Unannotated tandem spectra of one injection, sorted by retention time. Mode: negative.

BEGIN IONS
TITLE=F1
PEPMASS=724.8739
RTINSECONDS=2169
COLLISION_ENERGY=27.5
91.9764 100
112.8879 38
112.9867 98
171.1913 46
248.9597 65
401.9758 46
555.9494 48
611.5350 53
END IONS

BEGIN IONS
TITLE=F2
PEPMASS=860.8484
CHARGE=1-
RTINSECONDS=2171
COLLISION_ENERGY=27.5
61.9764 17
91.9764 79
112.9871 56
117.8597 20
177.0582 21
197.9612 27
248.9610 100
299.8530 27
576.9245 25
596.7989 22
635.5068 24
END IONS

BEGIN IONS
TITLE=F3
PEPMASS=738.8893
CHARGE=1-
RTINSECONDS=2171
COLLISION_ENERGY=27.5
75.0364 71
79.0388 60
91.9730 68
91.9778 100
112.9873 91
181.1285 62
193.7800 61
217.8211 64
243.9380 59
390.3367 61
405.3665 72
459.0162 63
482.9771 72
687.0692 69
END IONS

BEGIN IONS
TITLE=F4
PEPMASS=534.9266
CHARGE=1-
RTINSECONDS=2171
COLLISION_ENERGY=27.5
65.9749 39
91.9728 100
91.9780 75
112.9874 93
262.0002 47
388.9532 56
END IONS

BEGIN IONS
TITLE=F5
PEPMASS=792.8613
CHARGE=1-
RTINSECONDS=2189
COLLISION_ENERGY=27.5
58.9678 21
62.0039 21
91.9739 100
91.9794 41
112.9871 67
148.9104 25
180.9739 35
197.7885 24
248.9619 41
273.1474 26
END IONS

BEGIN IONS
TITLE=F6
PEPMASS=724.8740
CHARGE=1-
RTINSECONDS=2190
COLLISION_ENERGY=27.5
91.9726 71
91.9781 100
112.9868 60
159.9848 49
196.9950 45
248.9601 78
308.2116 56
END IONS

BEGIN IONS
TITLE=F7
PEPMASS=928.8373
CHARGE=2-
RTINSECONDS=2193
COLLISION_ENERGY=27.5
130.1481 17
180.9745 18
188.8562 15
227.9264 17
234.1669 13
236.2019 14
248.9616 90
304.6443 15
316.9483 100
384.9341 29
399.5283 16
642.2281 18
740.8514 21
1038.8881 22
END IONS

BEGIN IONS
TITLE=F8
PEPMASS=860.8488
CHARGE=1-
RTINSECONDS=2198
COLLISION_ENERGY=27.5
72.8791 17
91.9761 100
105.0050 23
112.9878 52
248.9615 65
482.1396 22
END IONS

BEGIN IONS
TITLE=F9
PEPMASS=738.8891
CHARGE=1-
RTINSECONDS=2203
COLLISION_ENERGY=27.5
91.9739 100
112.9872 58
139.1046 32
320.2975 30
324.3935 34
727.0134 40
END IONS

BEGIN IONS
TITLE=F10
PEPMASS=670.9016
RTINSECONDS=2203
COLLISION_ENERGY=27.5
56.9959 18
91.9745 100
111.1239 20
112.9870 42
274.3057 21
287.0527 24
336.9057 27
486.1700 22
524.1203 22
529.2584 24
END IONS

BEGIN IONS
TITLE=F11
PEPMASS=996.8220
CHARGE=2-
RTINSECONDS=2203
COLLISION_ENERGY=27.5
180.9736 19
222.1852 6
248.9607 100
288.2285 6
299.3336 7
316.9475 97
361.7242 7
384.9365 54
452.9221 34
520.9081 21
521.4634 8
588.8988 14
903.2651 8
965.7830 8
END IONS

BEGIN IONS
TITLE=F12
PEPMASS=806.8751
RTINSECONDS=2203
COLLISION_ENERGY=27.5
91.9772 100
112.9875 48
209.7748 21
248.9610 70
271.7060 21
274.2691 23
441.5299 25
497.4726 23
504.4582 24
563.1500 24
718.0644 26
END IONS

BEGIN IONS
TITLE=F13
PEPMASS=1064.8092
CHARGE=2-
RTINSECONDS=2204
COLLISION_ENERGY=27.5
170.5404 6
179.5509 7
180.9737 23
248.9608 94
316.9477 100
384.9353 85
403.3145 10
443.9472 10
452.9251 46
520.9106 33
588.8959 19
1746.7415 13
END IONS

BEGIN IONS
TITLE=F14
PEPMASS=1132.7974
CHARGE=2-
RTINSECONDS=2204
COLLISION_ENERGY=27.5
156.2628 7
171.7323 7
178.4096 7
180.9742 10
196.1109 8
248.9604 73
316.9482 100
384.9338 61
452.9241 48
520.9106 36
551.0540 11
588.8986 23
724.8815 17
839.8868 10
END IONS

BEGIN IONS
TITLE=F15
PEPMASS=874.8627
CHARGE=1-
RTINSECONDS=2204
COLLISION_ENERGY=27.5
84.8667 26
91.9729 90
91.9791 38
97.0495 22
112.9872 60
248.9609 100
316.9454 41
END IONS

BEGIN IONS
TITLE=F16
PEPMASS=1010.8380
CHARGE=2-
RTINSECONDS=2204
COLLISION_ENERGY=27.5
180.9731 16
248.9614 79
262.9767 30
316.9478 100
330.9638 31
384.9359 51
398.9504 23
452.9261 15
466.9398 13
562.9205 15
588.9005 17
958.1831 20
989.5544 17
1438.7147 17
END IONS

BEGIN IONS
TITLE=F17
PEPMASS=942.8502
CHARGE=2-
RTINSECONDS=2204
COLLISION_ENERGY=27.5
180.9743 33
243.8959 15
248.9603 100
262.9751 26
269.8880 14
316.9486 99
330.9644 33
384.9333 30
398.9504 23
609.7523 17
693.5493 17
748.3616 18
826.0168 19
879.0466 18
END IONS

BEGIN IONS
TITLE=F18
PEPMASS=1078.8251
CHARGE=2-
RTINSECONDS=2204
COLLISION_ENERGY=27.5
180.9736 16
248.9600 100
262.9770 16
316.9473 68
330.9638 48
384.9372 48
398.9525 18
452.9232 28
520.9124 30
599.8906 16
731.7936 18
1090.4095 18
1627.7196 20
1787.5304 21
END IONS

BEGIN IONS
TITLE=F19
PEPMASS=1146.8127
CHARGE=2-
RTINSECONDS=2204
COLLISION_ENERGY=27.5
248.9603 100
316.9471 95
330.9641 36
384.9371 57
398.9497 22
452.9230 46
466.9374 39
520.9142 23
534.9276 27
602.9157 24
703.5480 23
763.7683 24
1282.0955 25
1732.8340 29
END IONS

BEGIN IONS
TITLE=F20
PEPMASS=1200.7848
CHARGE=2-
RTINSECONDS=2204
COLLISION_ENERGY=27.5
180.9741 20
248.9602 96
316.9481 100
384.9361 80
395.3907 16
412.6505 16
452.9232 80
520.9123 36
526.0035 16
588.8965 20
595.6919 15
792.8544 16
861.9016 19
1689.7012 21
END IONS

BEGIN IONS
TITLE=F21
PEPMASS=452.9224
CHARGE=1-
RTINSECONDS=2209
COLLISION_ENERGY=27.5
86.0593 38
91.9740 50
101.8957 31
112.9877 100
195.9934 42
259.3177 36
303.3388 40
END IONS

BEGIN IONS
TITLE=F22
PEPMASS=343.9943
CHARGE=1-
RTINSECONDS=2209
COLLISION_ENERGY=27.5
91.9738 27
95.8735 23
96.9796 25
103.9212 29
214.0606 25
215.0491 23
256.0150 60
300.0055 100
343.9960 55
END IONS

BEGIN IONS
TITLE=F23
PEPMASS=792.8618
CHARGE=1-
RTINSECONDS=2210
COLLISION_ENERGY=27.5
79.0245 28
87.0787 28
91.9714 54
91.9776 100
111.1322 32
188.7848 31
205.1276 34
296.7666 33
END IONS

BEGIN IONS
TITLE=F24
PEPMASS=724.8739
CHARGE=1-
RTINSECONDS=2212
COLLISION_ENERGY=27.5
50.9768 29
91.9727 100
91.9790 80
248.9612 70
436.2968 38
END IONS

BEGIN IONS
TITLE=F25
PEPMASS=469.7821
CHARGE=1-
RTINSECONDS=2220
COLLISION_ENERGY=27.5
91.9734 100
91.9783 71
94.0055 52
128.0100 67
162.1704 60
418.8573 65
449.6938 63
END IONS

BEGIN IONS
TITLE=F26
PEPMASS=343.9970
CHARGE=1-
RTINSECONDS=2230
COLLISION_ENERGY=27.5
68.9790 12
90.9559 12
91.9750 24
103.9216 22
245.9942 29
256.0152 36
300.0052 100
343.9961 45
END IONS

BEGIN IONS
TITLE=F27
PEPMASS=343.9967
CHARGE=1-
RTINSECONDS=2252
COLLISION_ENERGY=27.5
91.9748 35
98.0403 17
158.9901 20
227.9848 25
256.0151 54
300.0054 100
343.9956 88
END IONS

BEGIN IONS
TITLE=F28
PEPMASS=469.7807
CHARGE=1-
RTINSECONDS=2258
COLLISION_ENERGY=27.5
55.2495 35
56.6566 29
91.9735 100
109.4490 35
112.3618 33
125.5775 34
END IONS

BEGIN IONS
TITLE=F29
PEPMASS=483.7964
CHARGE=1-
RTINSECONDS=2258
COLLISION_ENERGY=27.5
89.0974 55
89.1029 48
91.9742 100
171.9962 56
END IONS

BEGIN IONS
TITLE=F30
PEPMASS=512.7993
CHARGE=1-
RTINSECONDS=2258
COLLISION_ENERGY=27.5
51.5764 41
53.8307 56
55.8880 51
62.6484 60
75.8614 49
85.8457 53
91.9744 100
103.1272 56
150.3399 65
260.8502 64
END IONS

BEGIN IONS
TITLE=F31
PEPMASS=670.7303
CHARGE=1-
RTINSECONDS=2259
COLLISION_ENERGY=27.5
91.9087 71
101.1091 71
352.0393 100
411.1391 89
448.3199 90
489.8152 93
END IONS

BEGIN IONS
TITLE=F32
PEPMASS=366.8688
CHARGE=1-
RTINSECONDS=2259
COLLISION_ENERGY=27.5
59.0313 63
91.9733 100
91.9782 87
94.9483 58
118.0670 61
148.0039 63
155.8389 60
203.1805 70
END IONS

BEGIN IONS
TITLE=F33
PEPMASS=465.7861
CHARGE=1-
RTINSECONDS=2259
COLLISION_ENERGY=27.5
66.9286 59
70.9530 59
91.9736 100
91.9787 77
242.0979 59
398.1161 60
460.4435 63
END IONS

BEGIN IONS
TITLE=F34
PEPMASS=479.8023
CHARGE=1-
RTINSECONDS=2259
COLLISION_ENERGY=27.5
63.1106 22
91.9750 100
101.4164 25
105.5851 23
249.7077 24
END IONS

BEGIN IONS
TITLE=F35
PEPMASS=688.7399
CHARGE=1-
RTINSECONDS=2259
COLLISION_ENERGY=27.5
58.8910 43
91.9776 100
110.9908 47
622.0059 67
END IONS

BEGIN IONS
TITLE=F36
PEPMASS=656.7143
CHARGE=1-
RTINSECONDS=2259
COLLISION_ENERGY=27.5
66.9971 53
91.9735 100
91.9780 61
152.1136 61
281.0473 61
291.8783 62
END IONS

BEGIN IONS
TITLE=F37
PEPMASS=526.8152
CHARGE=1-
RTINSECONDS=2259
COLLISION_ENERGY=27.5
50.0218 30
76.0935 39
91.9741 100
93.1207 34
214.0429 40
233.1057 49
284.0871 36
465.5448 41
END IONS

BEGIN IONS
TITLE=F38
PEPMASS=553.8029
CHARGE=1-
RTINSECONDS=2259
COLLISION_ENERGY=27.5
91.9764 100
181.8646 37
261.1796 39
292.7691 36
303.3140 45
449.7260 36
551.4396 34
END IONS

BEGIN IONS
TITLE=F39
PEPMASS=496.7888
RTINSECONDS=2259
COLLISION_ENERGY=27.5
91.9729 100
91.9781 82
149.0846 65
211.2340 70
396.1212 66
END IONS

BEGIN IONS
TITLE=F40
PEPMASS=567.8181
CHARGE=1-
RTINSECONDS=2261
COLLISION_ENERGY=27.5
68.0202 42
91.9724 88
91.9784 100
166.1186 59
194.0875 51
279.7734 50
290.2641 58
END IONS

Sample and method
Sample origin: Mus musculus
Mass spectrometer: Thermo Q Exactive Orbitrap
Treatment: vehicle
Medium: control diet
Material: blood plasma
Sample: sample source: Plasma; diet: ctrl; chromatography: Reversed phase; Thermo Acclaim C30 (150 x 2.1mm,3um)
Data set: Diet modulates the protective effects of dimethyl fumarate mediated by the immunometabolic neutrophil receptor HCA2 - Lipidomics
